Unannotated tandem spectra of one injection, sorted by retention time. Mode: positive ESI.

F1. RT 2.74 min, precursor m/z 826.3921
401.1646	100
330.1303	74
187.1107	54
240.1331	53
259.0932	53
331.1355	48
426.2339	36
569.2609	28
506.2520	27
402.1718	26
241.0832	24
640.2877	23
427.2277	22
498.2230	18

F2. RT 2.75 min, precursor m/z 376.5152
243.0843	100
172.0862	45
132.0814	36
143.1196	30
244.0951	27
237.1378	26
120.0801	25
136.0740	25
359.1671	25
245.0703	24
335.1710	23
341.1233	23
260.1443	22
221.1164	22

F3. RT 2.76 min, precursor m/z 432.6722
268.1103	100
129.1022	41
397.1570	36
136.0728	33
304.1321	31
290.1055	30
432.6734	27
423.6714	25
110.0719	25
245.1076	24
173.1274	23
324.1127	21
180.0699	20
281.1103	20

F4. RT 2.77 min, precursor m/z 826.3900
330.1290	100
240.1334	75
401.1654	66
259.0888	37
187.1073	33
169.0970	29
426.2365	28
569.2496	27
337.1944	17
241.1317	17
640.2906	16
402.1701	15
241.0830	15
312.1246	14

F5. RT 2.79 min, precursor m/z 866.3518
460.2034	100
866.3484	72
761.3046	43
227.1041	35
407.1525	27
461.2096	26
848.3585	26
207.1137	23
199.1030	23
355.1631	20
284.1264	20
633.2391	20
632.2423	19
690.2670	19

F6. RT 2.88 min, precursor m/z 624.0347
622.0291	100
540.0049	12
558.0156	6
477.9891	4
393.9730	3
624.0323	3
455.9853	3
475.9893	3
331.9522	2
413.9733	2

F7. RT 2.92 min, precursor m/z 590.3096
129.1009	100
313.1839	41
183.1487	40
240.1338	37
387.1832	28
130.1029	28
386.2082	27
499.2459	26
115.0889	26
157.0972	23
268.1269	22
276.1552	22
298.1411	22
498.7571	22

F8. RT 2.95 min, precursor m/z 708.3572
129.1023	100
217.0819	37
471.7343	31
585.3158	31
187.0681	28
258.1060	28
240.1342	27
480.2358	27
585.8102	26
442.2311	26
195.1129	24
313.1866	24
571.3118	24
101.0684	23

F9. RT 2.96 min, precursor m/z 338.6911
136.0753	100
129.1027	83
137.0804	31
119.0500	27
235.1386	26
237.1258	25
174.0925	25
240.1364	24
102.0563	23
245.0771	19
130.0867	18
91.0554	17
215.1041	17
275.2074	16

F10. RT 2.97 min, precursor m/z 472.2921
129.1010	100
199.1778	82
215.1385	73
201.1209	58
390.2329	42
226.1130	35
147.1131	31
227.1785	30
262.1385	28
244.1295	26
175.1187	25
311.1953	24
171.1477	24
342.1990	24

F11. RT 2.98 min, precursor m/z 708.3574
129.1022	100
240.1307	53
231.0996	44
585.3093	42
480.2358	38
313.1782	38
183.1508	35
241.0808	35
656.3566	34
185.0915	33
462.7348	32
576.7940	32
571.3056	32
471.7367	31

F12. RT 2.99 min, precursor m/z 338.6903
136.0752	100
129.1015	69
240.1331	21
119.0489	19
217.0800	19
258.1801	13
278.1460	13
276.2123	12
259.0923	12
127.0857	12
91.0550	12
120.0800	12
110.0684	12
130.9999	11

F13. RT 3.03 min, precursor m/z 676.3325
203.1000	100
129.1025	99
231.0963	90
216.1344	42
185.0914	38
240.1319	38
313.1868	38
106.0487	34
442.2243	34
217.0818	33
258.1100	32
183.1484	31
187.0745	31
359.1568	29

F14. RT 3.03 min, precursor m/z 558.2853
203.1017	100
129.1022	87
140.0727	32
231.0974	31
240.0970	31
258.1425	30
213.0859	30
240.1332	27
230.1129	26
185.0884	25
424.2248	22
258.1047	21
369.1630	20
226.1192	20

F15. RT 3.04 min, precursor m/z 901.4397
901.4387	100
231.0956	64
203.1022	62
831.3829	54
129.1011	51
258.1053	49
313.1935	42
840.4178	38
230.1167	37
442.2207	37
240.1333	36
416.1964	35
187.0703	30
895.1066	30

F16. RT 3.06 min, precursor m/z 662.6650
129.1025	100
308.1589	94
325.1858	77
212.1017	62
217.0805	52
266.1500	50
183.1488	41
216.1317	39
313.1833	34
195.0766	31
326.1848	30
369.1674	27
240.0952	27
184.1073	25

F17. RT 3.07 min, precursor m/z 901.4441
901.4393	100
231.0976	44
203.1033	28
313.1877	27
832.3642	26
240.1350	24
187.0731	23
831.3970	23
416.1886	21
217.0853	20
895.4232	20
216.1315	20
896.0894	20
230.1111	19

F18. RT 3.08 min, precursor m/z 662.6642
308.1598	100
129.1016	84
266.1503	71
183.1482	70
325.1861	69
313.1871	54
212.1020	52
106.0493	52
220.1423	41
102.0574	36
195.0761	35
240.1334	35
129.0629	33
187.0715	33

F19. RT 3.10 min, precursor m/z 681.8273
622.0276	100
213.0883	26
129.0994	21
392.2144	21
110.0738	18
540.0029	18
456.2134	17
203.1002	16
183.1456	16
539.9946	16
168.0706	15
209.1001	15
216.0914	14
311.1108	14

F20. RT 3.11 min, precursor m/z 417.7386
223.1055	100
301.1892	75
147.1122	52
244.1642	46
143.1182	43
159.0915	40
136.0759	37
226.1561	36
245.1691	34
224.1100	33
130.0853	30
129.1006	28
173.1239	24
414.2748	24

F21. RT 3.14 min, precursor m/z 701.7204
240.1329	100
342.1282	60
169.0984	50
241.0828	43
129.1010	32
102.0527	31
413.1666	31
213.0862	30
241.1332	28
479.2545	27
141.1016	27
360.1400	24
396.1538	24
471.3350	24

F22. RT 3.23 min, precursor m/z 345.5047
159.0917	100
129.1023	73
130.0646	67
211.1176	63
170.0600	32
132.0792	30
185.1013	26
228.1448	25
141.1000	23
288.2007	22
243.1453	22
142.0685	19
120.0795	19
110.0701	19

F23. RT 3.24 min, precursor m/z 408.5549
136.0743	100
129.1016	79
237.1212	78
110.0720	30
130.0862	30
174.0957	27
147.1130	26
235.1446	25
137.0791	19
245.0762	16
241.1212	15
196.0607	15
244.1622	15
312.1914	15

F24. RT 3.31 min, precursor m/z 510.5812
136.0753	100
175.1199	95
252.1096	58
195.0847	41
110.0724	41
309.1284	39
224.1108	35
234.0981	34
488.2872	33
167.0899	31
493.2461	31
266.1190	30
417.2452	30
201.0872	29

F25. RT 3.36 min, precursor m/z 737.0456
316.1129	100
387.1506	51
245.0755	47
227.0654	44
288.1178	33
317.1166	19
189.0859	16
258.1089	15
129.1023	14
644.0007	14
217.0813	14
228.0647	14
286.1026	14
143.1171	14

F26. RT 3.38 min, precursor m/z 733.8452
316.1140	100
387.1500	73
227.0660	46
245.0757	41
288.1175	22
349.2069	20
217.0820	13
486.2188	12
317.1196	11
388.1493	10
286.1025	9
248.1600	8
187.0711	8
502.1773	8

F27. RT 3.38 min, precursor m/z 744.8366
744.8362	100
316.1129	41
129.1016	20
147.1123	17
349.2124	15
248.1587	15
387.1487	14
245.0765	14
227.0658	14
288.1176	9
317.1131	9
623.2320	8
130.0850	7
102.0537	7

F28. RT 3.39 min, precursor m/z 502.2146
284.1058	100
197.1243	63
130.0873	61
202.0822	57
129.1023	56
187.0685	53
258.1427	52
102.0521	47
271.1011	45
133.0638	43
212.1030	41
120.0823	39
482.1409	39
248.1603	38

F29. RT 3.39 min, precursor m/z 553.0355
129.1027	100
227.0648	65
217.0815	58
187.0703	52
316.1089	42
286.1020	41
258.1084	40
189.0880	38
159.0775	37
143.1164	33
130.0885	29
130.0481	28
245.0725	27
288.1222	26

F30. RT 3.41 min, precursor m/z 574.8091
574.8124	100
175.1179	44
499.2598	27
566.2957	26
120.0785	22
500.2679	16
201.1224	15
377.1389	14
225.1723	14
270.1905	14
183.1479	14
359.1792	13
112.0868	13
482.2284	13

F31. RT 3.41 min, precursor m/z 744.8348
744.8354	100
316.1147	47
387.1537	32
735.8299	31
227.0667	30
147.1101	22
349.2090	21
248.1621	21
226.0712	17
129.0992	15
130.0851	15
130.0585	14
217.0760	13
389.1618	13

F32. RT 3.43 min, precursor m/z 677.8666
157.1326	100
186.0853	71
185.1285	69
513.2363	51
577.2920	31
514.2324	30
299.1714	27
585.8090	25
326.1711	25
488.3017	25
147.1111	25
548.7954	24
259.1783	23
627.2537	23

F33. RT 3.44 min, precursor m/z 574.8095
574.8121	100
120.0792	78
175.1196	37
110.0701	36
566.2928	33
129.1024	29
402.0899	27
171.0745	25
427.2629	25
462.2481	25
257.1163	24
136.0742	22
415.2214	20
567.2830	20

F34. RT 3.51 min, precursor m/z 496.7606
120.0805	100
175.1180	92
183.1115	59
432.2574	52
235.1089	45
230.0763	44
326.1359	38
433.2633	34
143.1160	30
257.1597	29
202.0827	27
194.0803	25
332.1238	24
159.0751	22

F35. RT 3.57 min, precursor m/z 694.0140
316.1132	100
227.0653	68
245.0762	45
387.1490	32
129.1017	28
288.1179	25
187.0717	20
217.0834	19
258.1078	19
171.1096	19
258.1438	18
159.0764	18
143.1165	18
286.0980	17

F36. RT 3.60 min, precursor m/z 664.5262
622.0294	100
213.0863	59
185.0919	56
132.1013	47
512.1573	42
143.1167	42
196.0612	36
136.0725	34
129.0650	33
244.1629	33
501.2799	32
129.1029	31
147.0749	31
195.0744	30

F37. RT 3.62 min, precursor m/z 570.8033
129.1022	100
226.1191	23
120.0792	18
215.1398	16
240.1340	15
171.0737	13
244.1275	13
110.0696	13
147.1108	12
216.1358	12
213.0878	11
197.1293	10
259.1574	10
247.0740	10

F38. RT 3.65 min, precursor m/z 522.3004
110.0722	100
129.1027	99
217.0780	98
338.0955	68
197.1296	60
235.1063	57
127.0855	56
130.0841	55
231.0960	53
120.0806	52
104.0540	52
463.2136	51
440.2028	50
465.2207	49

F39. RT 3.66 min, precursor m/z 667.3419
622.0269	100
136.0750	40
187.0752	35
214.1521	33
175.1125	30
195.0816	30
143.1183	29
245.0751	29
375.1996	29
213.0904	28
203.0596	27
286.1016	27
217.0835	27
129.1010	26

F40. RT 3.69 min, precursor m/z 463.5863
129.1011	100
201.1267	54
120.0822	51
209.0950	35
175.1135	34
127.0865	30
136.0760	29
185.0887	29
277.1239	28
173.0939	28
169.0943	28
189.0867	28
139.0946	27
185.1303	27

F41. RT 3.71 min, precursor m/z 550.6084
129.1019	100
120.0820	75
244.1269	69
240.0956	63
249.1204	55
129.0692	55
175.1198	54
173.1257	42
329.1953	41
258.1056	40
102.0547	40
226.1169	39
241.0830	35
272.1198	35

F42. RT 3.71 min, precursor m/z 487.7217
129.1028	100
234.1426	34
147.1113	29
175.1171	27
209.0909	26
312.1044	24
130.0865	22
429.1627	22
120.0797	21
276.1129	21
370.6535	19
239.0920	18
110.0697	18
473.7047	18

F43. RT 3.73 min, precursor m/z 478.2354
129.1021	100
226.1179	27
244.1286	24
213.0866	23
215.1378	20
209.0913	16
240.1322	15
234.1446	12
201.0854	12
130.1043	11
147.1131	10
173.0905	10
344.1258	10
102.0546	10

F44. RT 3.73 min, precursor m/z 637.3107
129.1022	100
213.0861	28
226.1173	27
244.1293	26
637.3088	23
344.1256	18
234.1445	17
240.1334	17
415.1636	16
185.0896	16
362.2405	15
391.1881	14
215.1373	13
585.2451	12

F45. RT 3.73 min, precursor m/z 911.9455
316.1123	100
911.9479	76
387.1490	74
227.0652	18
288.1186	17
388.1517	16
317.1133	14
245.0742	14
486.2217	14
260.1980	11
705.4163	9
147.1111	8
375.2238	8
719.3721	7

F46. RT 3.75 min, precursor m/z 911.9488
316.1124	100
387.1494	75
911.9487	54
388.1532	22
227.0635	16
245.0770	15
486.2164	15
317.1169	14
129.0995	11
260.1962	11
288.1152	10
705.4188	9
503.3122	8
601.2939	7

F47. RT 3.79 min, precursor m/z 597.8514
200.1383	100
379.2206	98
325.1849	58
228.1331	51
330.6919	51
563.3286	48
183.1491	44
379.7177	35
546.2976	35
129.1011	31
380.2191	29
466.2752	29
282.1692	26
195.1107	26

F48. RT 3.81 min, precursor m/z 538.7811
129.1024	100
226.1169	34
215.1376	26
244.1289	24
213.0863	23
240.1332	22
147.1125	15
344.1283	15
104.0531	14
130.0855	14
201.0859	12
102.0553	12
120.0801	11
130.1042	10

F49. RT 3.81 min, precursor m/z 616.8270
197.0910	100
217.0802	99
129.1016	84
245.0815	75
312.1178	70
616.8296	61
590.3561	55
346.1256	55
459.1634	42
262.1508	40
102.0573	38
185.1286	36
560.8104	35
330.1279	34

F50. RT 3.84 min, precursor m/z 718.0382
129.1027	100
718.0373	43
159.1121	31
332.1234	22
244.1306	22
226.1163	22
344.1255	21
213.0871	20
544.2094	18
130.1053	18
260.1959	18
231.0957	16
329.2175	16
214.0881	15

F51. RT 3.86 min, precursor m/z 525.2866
129.1022	100
204.1346	71
173.1284	69
155.0798	67
182.0928	44
183.0732	43
154.0990	38
200.1006	32
332.2217	28
187.1079	28
101.0737	27
487.2176	25
283.1404	24
147.1149	24

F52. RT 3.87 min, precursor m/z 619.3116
540.0052	100
558.0148	52
477.9892	43
475.9916	25
455.9880	25
129.1031	20
413.9749	19
393.9673	14
415.9719	14
331.9551	11
329.9586	11
351.9592	11
373.9602	9
541.0098	9

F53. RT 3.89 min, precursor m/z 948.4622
316.1129	100
387.1495	47
227.0643	23
388.1522	20
258.1061	16
133.0578	15
245.0737	14
286.1016	14
943.9572	12
169.0945	12
288.1166	12
301.1462	11
948.4750	10
553.2662	10

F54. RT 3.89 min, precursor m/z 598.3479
379.2202	100
136.0736	49
200.1401	42
211.1419	40
129.1041	40
120.0820	36
169.0968	34
126.0540	34
379.7198	33
466.2737	32
110.0696	27
331.1949	27
374.1661	27
326.1835	26

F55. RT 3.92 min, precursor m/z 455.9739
110.0712	100
136.0754	88
120.0804	77
237.1233	68
147.1108	33
129.1015	28
434.1852	24
195.0847	23
207.1229	23
192.1039	22
130.0864	22
162.1041	22
174.0914	21
127.0472	21

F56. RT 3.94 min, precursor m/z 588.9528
129.1025	100
226.1176	60
120.0805	42
244.1276	40
213.0875	37
218.1496	36
130.1050	28
207.1114	28
315.1626	23
569.2531	23
147.1126	22
346.2435	22
197.1264	20
461.2663	20

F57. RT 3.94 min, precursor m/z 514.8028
251.1212	100
157.1324	73
185.1269	67
120.0803	65
446.2589	64
248.1593	56
288.1307	45
206.0990	42
414.2689	41
129.1026	38
186.1234	33
181.0981	30
282.1387	29
171.1135	28

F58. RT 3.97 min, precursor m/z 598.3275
249.1584	100
136.0752	93
235.1185	75
277.1531	66
435.2336	42
372.1903	40
130.0484	39
120.0802	37
417.2229	37
441.2691	34
147.0760	33
226.1168	32
304.1381	31
143.1180	31

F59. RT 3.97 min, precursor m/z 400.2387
120.0802	100
143.1170	62
173.1280	47
255.1440	46
272.1716	43
157.0974	39
185.0912	32
175.1171	27
201.1236	26
392.7439	24
171.1133	20
172.1062	19
212.1383	19
292.6826	17

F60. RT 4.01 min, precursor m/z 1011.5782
641.3577	100
1011.5796	61
453.2433	32
354.1747	25
642.3615	22
254.1507	20
240.1352	20
621.3364	18
371.1905	18
525.2735	18
425.2500	17
524.2784	16
894.5129	16
353.2143	16

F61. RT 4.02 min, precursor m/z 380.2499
159.1116	100
173.1269	49
129.1019	38
147.1134	30
130.0843	30
199.1799	30
347.2264	24
187.1027	22
227.1742	20
201.1216	18
313.2023	18
296.1971	16
120.0821	15
314.2083	13

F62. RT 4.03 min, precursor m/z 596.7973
136.0753	100
596.7926	77
174.0542	73
120.0794	64
200.1375	57
226.1149	52
249.1583	44
452.7566	39
453.2534	38
322.1535	36
235.1204	35
201.1222	33
277.1553	33
453.7549	32

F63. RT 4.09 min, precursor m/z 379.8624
129.1026	100
120.0804	68
227.1023	62
167.0782	40
200.1396	34
181.1021	34
130.0859	29
246.0879	27
147.1111	25
288.1340	25
139.0835	23
358.1454	22
276.1725	22
199.1116	22

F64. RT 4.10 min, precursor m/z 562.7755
129.1031	100
318.0991	58
185.0542	49
186.1225	41
243.1307	40
175.0725	40
215.1348	40
327.1255	34
183.1463	33
300.0836	31
159.0886	30
183.1120	29
263.1412	29
207.1219	28

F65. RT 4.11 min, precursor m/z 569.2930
129.1013	100
213.0842	40
226.1177	39
199.1070	35
240.1358	33
129.0663	31
244.1280	28
161.1288	26
184.1069	26
227.1044	25
136.0719	25
211.1508	25
120.0809	23
185.0904	22

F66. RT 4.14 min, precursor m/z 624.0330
622.0285	100
540.0043	12
477.9915	6
558.0151	4
624.0308	4
393.9700	3
455.9865	3
541.0078	3
475.9954	3
331.9567	3
413.9760	2

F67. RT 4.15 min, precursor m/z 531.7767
129.1013	100
201.1208	39
120.0822	31
155.0795	22
147.1148	17
286.1167	14
517.2357	13
161.0719	13
183.1481	13
285.0729	12
130.0621	12
173.1272	12
249.1221	12
195.1140	11

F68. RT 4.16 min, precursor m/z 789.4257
789.4253	100
356.1585	19
300.1566	10
175.1187	10
455.2320	9
374.1723	8
173.1281	7
185.1629	6
258.1503	6
473.2380	6
317.1846	6
589.2849	6
129.1027	6
287.1410	6

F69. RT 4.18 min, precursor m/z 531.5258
129.1004	100
185.1292	25
240.1368	25
110.0711	20
201.1216	19
120.0786	18
130.0832	16
136.0749	13
147.1150	13
373.1492	12
202.0886	12
245.1883	11
464.2123	11
337.1797	11

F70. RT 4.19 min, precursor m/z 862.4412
862.4352	100
622.0413	14
159.0878	13
415.1659	13
462.2477	13
849.1179	12
528.7374	11
572.6108	11
637.8030	11
200.1045	10
809.3395	10
233.1274	10
618.1188	10
612.7225	9

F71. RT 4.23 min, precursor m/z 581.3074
169.0942	100
240.1326	78
465.2629	69
465.7574	64
160.0786	63
141.1020	63
272.1717	58
255.1450	53
205.1007	43
217.0989	41
456.2950	40
110.0706	37
112.0758	36
159.0928	36

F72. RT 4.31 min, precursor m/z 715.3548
136.0756	100
253.1191	38
286.1381	31
157.0974	19
120.0780	14
137.0790	12
277.1148	11
334.1375	11
254.1198	10
197.1252	10
102.0537	10
205.1203	9
306.1451	9
405.2159	8

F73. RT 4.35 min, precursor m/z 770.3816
661.3265	100
661.8264	56
662.3300	22
227.1040	19
662.8301	15
613.3242	15
120.0803	15
195.1105	14
199.1083	13
219.1099	12
613.2900	12
496.8027	10
627.2849	10
701.3751	10

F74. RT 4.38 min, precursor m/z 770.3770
661.3321	100
661.8315	57
227.1098	33
395.1964	26
612.8086	25
201.1212	22
662.3357	20
159.0827	20
110.0674	20
169.0913	18
701.3724	18
663.3297	17
207.1218	17
234.1365	17

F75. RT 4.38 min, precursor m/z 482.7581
129.1025	100
416.2962	65
175.1186	54
240.1328	49
120.0800	45
226.1182	37
201.1275	36
372.1812	31
167.0818	28
209.0896	27
261.1583	26
335.2078	26
110.0697	25
184.1091	24

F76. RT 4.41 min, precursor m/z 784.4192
173.1274	100
272.1582	79
201.1231	78
714.3987	28
660.6826	25
183.1491	25
128.1138	24
173.0949	24
661.3627	23
453.2576	22
373.2108	22
714.8643	22
679.3369	21
342.1770	20

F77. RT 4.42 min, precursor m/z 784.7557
201.1213	100
173.1288	86
183.1471	47
342.1849	29
714.3885	29
272.1605	28
173.0952	24
171.1131	23
373.2078	22
129.1017	22
370.1960	21
714.8840	21
623.3574	21
482.2236	20

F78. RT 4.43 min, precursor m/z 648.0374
129.1018	100
175.1197	36
240.1328	30
606.3646	30
209.0917	25
153.1006	24
360.1593	23
120.0818	23
130.1009	23
186.0855	20
212.0967	20
566.2575	19
487.1924	19
195.1041	18

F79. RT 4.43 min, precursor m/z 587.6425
244.1615	100
136.0744	49
187.1442	33
245.1682	29
193.0958	28
201.1230	28
532.2581	28
227.1072	27
171.1107	24
569.3310	24
129.1025	24
170.1327	23
285.0145	23
215.0985	21

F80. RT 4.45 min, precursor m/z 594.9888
110.0719	100
129.1017	70
237.1355	70
220.1071	53
240.1328	48
166.0599	43
204.1324	37
467.2197	37
159.0901	36
390.2127	31
223.1545	30
566.2930	29
350.2168	29
562.3192	27

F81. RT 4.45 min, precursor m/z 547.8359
129.1019	100
130.0492	54
120.0790	50
157.0974	46
147.0752	45
324.2261	44
260.1585	39
159.0862	33
159.1143	32
253.1663	31
113.0735	29
343.1946	27
183.1482	25
211.1432	23

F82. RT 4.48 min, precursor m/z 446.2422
159.0912	100
129.1012	82
110.0710	66
237.1345	60
204.1328	49
166.0609	41
132.0798	37
220.1073	32
223.1517	30
288.1166	29
350.2188	29
170.0588	27
209.1388	27
238.1369	27

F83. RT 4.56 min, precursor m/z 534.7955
157.1331	100
261.1503	86
292.1392	76
110.0714	64
372.1896	52
204.1331	51
504.2606	49
129.1015	45
147.1116	45
217.1332	43
183.1509	39
130.0834	39
195.0867	38
187.1074	37

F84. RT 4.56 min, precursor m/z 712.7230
292.1377	100
157.1316	75
651.0306	63
120.0797	51
110.0713	50
560.8055	50
201.1219	43
129.1028	41
645.3334	34
308.1716	32
312.1260	31
538.8050	30
226.0947	29
475.2957	29

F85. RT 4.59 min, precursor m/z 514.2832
213.0859	100
201.1223	95
301.1871	70
185.0928	69
229.1184	58
143.0822	51
129.1021	46
343.1596	40
344.1449	38
429.2796	36
183.1126	34
244.1646	32
110.0712	30
441.1971	29

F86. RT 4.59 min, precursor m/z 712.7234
157.1327	100
292.1413	71
147.1124	37
185.0918	33
293.1411	33
651.3447	33
129.1024	32
187.1410	32
226.1508	32
110.0721	32
405.2194	31
389.2248	31
457.1960	31
215.1397	30

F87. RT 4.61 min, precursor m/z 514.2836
213.0851	100
201.1223	62
229.1184	52
429.2820	46
301.1861	45
143.0805	44
185.0912	42
173.1283	34
191.0840	32
441.1964	32
104.0526	31
129.1001	31
228.1337	31
343.1596	27

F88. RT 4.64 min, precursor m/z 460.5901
120.0806	100
207.1132	57
129.1020	24
215.1388	21
244.1672	21
244.1295	21
228.1739	18
144.0785	18
208.1152	17
315.1616	16
110.0714	15
121.0841	15
226.1197	15
216.1395	14

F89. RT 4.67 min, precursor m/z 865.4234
300.1516	100
344.1428	48
865.4176	36
746.3744	35
229.1119	33
528.2675	31
244.1322	30
566.2736	28
157.1343	27
562.2240	27
185.1262	27
385.2364	26
675.3381	26
214.1114	26

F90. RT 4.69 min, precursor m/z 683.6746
244.1649	100
622.0287	60
207.1117	49
136.0735	35
129.1024	32
235.1060	30
120.0811	29
147.1095	29
430.2502	27
187.1140	25
201.1244	24
155.0803	22
436.2124	21
557.2582	21

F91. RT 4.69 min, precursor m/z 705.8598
129.1010	100
136.0764	84
284.1252	70
155.0819	66
147.1123	52
199.1087	49
227.1025	47
647.0067	38
402.1726	36
694.3257	36
312.1591	35
240.0945	35
369.1647	34
401.1732	32

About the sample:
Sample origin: Mus musculus
Acquired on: maXis
Study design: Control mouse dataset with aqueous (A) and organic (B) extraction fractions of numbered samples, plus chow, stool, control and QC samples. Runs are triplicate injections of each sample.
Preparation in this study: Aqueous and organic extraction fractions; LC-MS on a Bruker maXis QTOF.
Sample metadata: extract: aqueous
Project: Mouse dataset
Tags: Mouse
Repository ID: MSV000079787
